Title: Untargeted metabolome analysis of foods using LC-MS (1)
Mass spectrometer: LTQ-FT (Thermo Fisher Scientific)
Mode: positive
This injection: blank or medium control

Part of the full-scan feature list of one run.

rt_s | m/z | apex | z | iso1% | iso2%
6030 | 368.269 | 2.9e3 | - | - | -
6030 | 790.488 | 2.7e3 | - | - | -
6030 | 509.405 | 2.6e3 | - | - | -
6031 | 431.244 | 2.6e3 | - | - | -
6031 | 198.184 | 2.5e3 | - | - | -
6033 | 789.097 | 5.8e3 | - | - | -
6033 | 424.912 | 5.4e3 | - | - | -
6033 | 441.271 | 4.4e3 | - | - | -
6033 | 502.165 | 3.7e3 | - | - | -
6033 | 392.264 | 3.4e3 | - | - | -
6033 | 460.320 | 3.3e3 | - | - | -
6033 | 746.564 | 3.2e3 | - | - | -
6033 | 324.207 | 3.1e3 | - | - | -
6033 | 749.419 | 2.7e3 | - | - | -
6033 | 520.963 | 2.4e3 | - | - | -
6034 | 249.206 | 5.6e3 | - | - | -
6034 | 460.338 | 5.0e3 | - | - | -
6034 | 198.185 | 4.5e3 | - | - | -
6034 | 410.238 | 4.0e3 | - | - | -
6034 | 465.379 | 3.4e3 | - | - | -
6034 | 700.427 | 3.1e3 | - | - | -
6034 | 486.237 | 2.5e3 | - | - | -
6036 | 440.304 | 3.7e3 | - | - | -
6036 | 502.190 | 3.5e3 | - | - | -
6037 | 744.453 | 2.7e3 | - | - | -
6037 | 311.222 | 2.5e3 | - | - | -
6039 | 1104.767 | 4.5e3 | - | - | -
6039 | 394.581 | 4.1e3 | - | - | -
6039 | 502.184 | 4.0e3 | - | - | -
6039 | 892.544 | 3.8e3 | - | - | -
6039 | 436.273 | 3.8e3 | - | - | -
6039 | 373.241 | 3.7e3 | - | - | -
6041 | 394.571 | 6.1e3 | - | - | -
6041 | 672.411 | 5.9e3 | - | - | -
6041 | 328.275 | 4.4e3 | - | - | -
6041 | 465.379 | 3.3e3 | - | - | -
6041 | 1040.634 | 3.2e3 | - | - | -
6041 | 590.427 | 2.6e3 | - | - | -
6041 | 527.071 | 2.6e3 | - | - | -
6042 | 702.538 | 4.9e3 | 1 | 46 | -
